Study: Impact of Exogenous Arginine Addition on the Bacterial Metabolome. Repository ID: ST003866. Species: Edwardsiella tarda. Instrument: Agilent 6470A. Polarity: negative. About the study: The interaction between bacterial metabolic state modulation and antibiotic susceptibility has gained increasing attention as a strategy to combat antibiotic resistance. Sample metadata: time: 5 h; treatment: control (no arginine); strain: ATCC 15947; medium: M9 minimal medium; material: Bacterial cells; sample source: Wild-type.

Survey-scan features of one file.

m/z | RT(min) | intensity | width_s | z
591.292 | 11.82 | 3.7e6 | 8 | 1
653.262 | 11.82 | 1.9e6 | 8 | 1
659.280 | 11.82 | 6.7e5 | 7 | -
394.890 | 11.83 | 2.2e6 | 22 | -
586.819 | 11.83 | 1.6e6 | 21 | -
518.831 | 11.83 | 1.5e6 | 19 | -
174.948 | 11.83 | 1.5e6 | 19 | -
721.250 | 11.83 | 7.7e5 | 7 | -
174.970 | 11.84 | 6.4e5 | 15 | -
603.341 | 11.88 | 8.9e5 | 7 | -
729.217 | 11.91 | 9.7e5 | 7 | 1
599.258 | 11.92 | 2.2e6 | 7 | -
661.229 | 11.93 | 3.2e6 | 7 | 1
115.821 | 11.93 | 2.4e6 | 7 | -
463.321 | 11.93 | 2.0e6 | 6 | 1
563.208 | 11.93 | 2.0e6 | 7 | -
463.245 | 11.93 | 1.1e6 | 7 | -
463.094 | 11.93 | 1.0e6 | 4 | -
463.332 | 11.93 | 9.6e5 | 5 | -
547.235 | 11.94 | 1.4e6 | 6 | 1
